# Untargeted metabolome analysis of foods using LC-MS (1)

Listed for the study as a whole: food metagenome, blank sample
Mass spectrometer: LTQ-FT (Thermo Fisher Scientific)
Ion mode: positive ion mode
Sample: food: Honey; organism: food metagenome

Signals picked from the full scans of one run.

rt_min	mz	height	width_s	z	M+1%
26.25	430.206	1.3e4	8	-	-
26.28	832.305	2.0e4	45	-	-
26.30	529.202	1.7e4	20	-	-
26.30	682.254	1.5e4	25	-	-
26.30	474.196	1.3e4	6	-	-
26.33	750.200	7.9e4	28	-	-
26.33	1120.609	7.7e4	25	-	-
26.33	517.716	7.6e4	28	-	-
26.33	959.677	7.2e4	28	-	-
26.33	552.424	7.1e4	12	-	-
26.33	1124.107	7.0e4	25	-	-
26.33	562.070	6.9e4	26	-	-
26.33	748.641	6.9e4	25	-	-
26.33	560.321	6.4e4	30	-	-
26.33	747.088	6.4e4	30	-	-
26.33	519.209	6.3e4	28	-	-
26.33	394.591	6.2e4	12	-	-
26.33	1122.356	6.1e4	25	-	-
26.33	424.944	5.8e4	13	-	-
26.33	516.973	5.7e4	30	-	-
26.33	1127.627	5.5e4	28	-	-
26.33	673.219	5.2e4	31	-	-
26.33	563.830	5.0e4	28	-	-
26.33	675.746	5.0e4	31	-	-
26.33	481.133	5.0e4	30	-	-
26.33	207.112	5.0e4	18	-	-
26.33	610.567	4.9e4	31	-	-
26.33	1125.864	4.9e4	25	-	-
26.33	847.059	4.8e4	30	-	-
26.33	502.202	4.2e4	13	-	-
26.33	460.355	4.0e4	18	-	-
26.33	615.787	3.9e4	30	-	-
26.33	966.113	3.9e4	23	-	-
26.33	845.071	3.8e4	28	-	-
26.33	518.835	3.8e4	26	-	-
26.33	518.462	3.7e4	28	-	-
26.33	671.963	3.2e4	31	-	-
26.33	841.124	3.2e4	27	-	-
26.33	483.069	3.2e4	30	-	-
26.33	559.450	3.1e4	31	-	-
26.33	751.766	3.0e4	20	-	-
26.33	1343.879	3.0e4	28	-	-
26.33	480.491	2.9e4	28	-	-
26.33	482.099	2.9e4	31	-	-
26.33	479.851	2.8e4	33	-	-
26.33	840.143	2.7e4	25	-	-
26.33	686.283	2.6e4	8	-	-
26.33	520.711	2.6e4	23	-	-
26.33	1109.805	2.6e4	13	-	-
26.33	564.714	2.5e4	23	-	-
26.33	450.503	2.3e4	28	-	-
26.33	1118.869	2.3e4	23	-	-
26.33	368.285	2.2e4	11	-	-
26.33	519.584	2.2e4	28	-	-
26.33	960.957	2.1e4	33	-	-
26.33	745.541	2.0e4	23	-	-
26.33	516.232	2.0e4	27	-	-
26.33	559.886	2.0e4	30	-	-
26.33	711.205	2.0e4	20	1	60
26.33	957.127	2.0e4	17	-	-
26.33	517.344	2.0e4	31	-	-
26.33	460.345	2.0e4	17	-	-
26.33	963.528	1.8e4	18	-	-
26.33	481.776	1.8e4	35	-	-
26.33	451.067	1.6e4	31	-	-
26.33	449.940	1.6e4	37	-	-
26.33	455.173	1.5e4	26	-	-
26.33	450.785	1.4e4	35	-	-
26.36	556.362	3.9e4	42	-	-
26.36	690.500	3.2e4	10	-	-
26.36	347.152	2.5e4	13	-	-
26.36	560.757	2.2e4	31	-	-
26.36	562.509	2.1e4	33	-	-
26.36	472.180	1.5e4	16	-	-
26.36	460.337	1.4e4	8	-	-
26.38	480.812	1.6e4	27	-	-
26.38	750.982	1.4e4	30	-	-
26.38	847.330	1.4e4	12	-	-
26.38	551.166	1.4e4	22	-	-
26.41	690.510	7.7e4	16	-	-
26.41	207.112	6.8e4	20	1	12
26.41	561.194	6.0e4	30	-	-
26.41	552.411	5.5e4	8	-	-
26.41	839.164	4.6e4	30	-	-
26.41	394.584	4.4e4	7	-	-
26.41	424.935	4.0e4	8	-	-
26.41	846.064	3.8e4	31	-	-
26.41	1380.978	3.7e4	17	-	-
26.41	460.348	3.4e4	12	-	-
26.41	613.688	3.3e4	28	-	-
26.41	502.194	2.9e4	11	-	-
26.41	483.718	2.9e4	35	-	-
26.41	715.235	2.8e4	30	-	-
26.41	1353.985	2.6e4	36	-	-
26.41	518.089	2.5e4	25	-	-
26.41	1104.797	2.5e4	12	-	-
26.41	1129.396	2.4e4	28	-	-
26.41	368.279	2.3e4	12	-	-
26.41	561.632	2.2e4	33	-	-
26.41	520.209	2.0e4	23	-	-
26.41	1109.823	1.9e4	23	-	-
26.41	520.334	1.8e4	28	-	-
26.41	844.080	1.8e4	25	-	-
26.41	611.604	1.7e4	23	-	-
26.41	565.146	1.4e4	7	-	-
26.41	564.272	1.3e4	40	-	-
26.44	677.016	5.9e4	31	-	-
26.44	613.784	4.7e4	12	-	-
26.44	509.205	4.3e4	32	-	-
26.44	1348.911	3.3e4	42	-	-
26.44	674.480	2.8e4	33	-	-
26.44	502.206	2.4e4	15	-	-
26.44	480.171	1.7e4	28	-	-
26.44	520.084	1.6e4	20	-	-
26.44	613.773	1.4e4	12	-	-
26.44	515.217	1.3e4	23	-	-
26.47	331.165	4.9e4	15	1	21
26.47	550.162	3.8e4	22	-	-
26.47	472.180	1.9e4	22	-	-
26.50	613.809	6.7e4	27	-	-
26.50	714.233	5.5e4	28	-	-
26.50	789.178	3.7e4	20	-	-
26.50	552.431	3.6e4	13	-	-
26.50	167.089	3.1e4	20	-	-
26.50	1381.023	2.9e4	22	-	-
26.50	424.950	2.5e4	28	-	-
26.50	1104.834	2.0e4	22	-	-
26.50	460.363	2.0e4	22	-	-
26.50	502.212	1.8e4	9	-	-
26.53	424.953	2.1e4	10	-	-
26.53	557.365	1.3e4	38	-	-
26.56	690.543	5.5e4	15	-	-
26.56	613.818	5.3e4	13	-	-
26.56	789.193	4.2e4	12	-	-
26.56	552.437	3.3e4	22	-	-
26.56	394.601	2.5e4	24	-	-
26.56	628.258	2.4e4	18	-	-
26.56	491.194	2.0e4	13	-	-
26.56	502.217	1.9e4	15	-	-
26.56	460.367	1.6e4	19	-	-
26.58	394.586	2.9e4	8	-	-
26.58	424.940	2.6e4	8	-	-
26.61	325.112	4.9e4	13	-	-
26.61	616.222	1.3e4	35	-	-
26.64	394.598	2.5e4	31	-	-
26.69	532.274	3.4e4	32	1	28
26.69	424.958	2.6e4	29	-	-
26.72	686.284	2.0e4	7	-	-
26.72	474.196	1.8e4	31	-	-
26.75	552.444	1.9e4	7	-	-
26.78	454.170	6.2e4	51	1	26
26.78	457.217	1.3e4	42	1	21
26.81	414.045	1.5e4	11	-	-
26.84	613.792	2.7e4	9	-	-
26.84	424.939	1.5e4	12	-	-
26.84	394.587	1.5e4	7	-	-
26.87	690.520	2.6e4	18	-	-
26.87	613.800	2.1e4	21	-	-
26.87	789.161	1.9e4	18	-	-
27.11	307.102	1.4e4	17	-	-
27.13	328.139	2.2e4	17	-	-
27.13	289.091	1.5e4	22	-	-
27.17	613.812	1.8e4	20	-	-
27.17	690.538	1.8e4	17	-	-
27.23	789.188	1.3e4	28	-	-
27.26	414.045	4.4e4	11	-	-
27.26	690.546	1.7e4	20	-	-
27.26	307.102	1.4e4	15	-	-
27.32	613.801	1.5e4	9	-	-
27.32	289.091	1.4e4	26	-	-
27.38	529.202	3.3e4	20	1	24
27.38	490.191	1.6e4	14	1	27
27.41	204.086	1.9e4	5	1	12
27.41	385.092	1.7e4	174	-	-
27.41	613.821	1.7e4	18	-	-
27.44	326.116	1.3e4	51	1	22
27.47	360.150	1.4e4	240	-	-
27.50	307.102	1.4e4	17	-	-
27.60	204.086	2.1e4	38	1	11
27.60	690.528	1.7e4	33	-	-
27.81	576.097	1.7e4	7	-	-
27.81	690.516	1.6e4	25	-	-
27.81	335.123	1.6e4	9	1	34
27.81	613.795	1.6e4	25	-	-
27.81	367.196	1.3e4	24	-	-
27.86	289.091	1.4e4	7	1	20
28.01	335.123	3.7e4	16	-	-
28.01	289.091	1.3e4	20	-	-
28.07	220.118	1.4e4	25	-	-
28.10	690.536	1.8e4	20	-	-
28.12	613.813	1.8e4	20	-	-
28.20	384.114	1.5e4	14	1	15
28.20	613.796	1.5e4	9	-	-
28.20	690.520	1.5e4	19	-	-
28.26	307.102	1.4e4	37	-	-
28.39	690.512	1.6e4	8	-	-
28.45	613.806	1.5e4	5	-	-
28.50	690.500	1.5e4	10	-	-
28.53	613.773	1.4e4	7	-	-
28.67	690.533	1.7e4	5	-	-
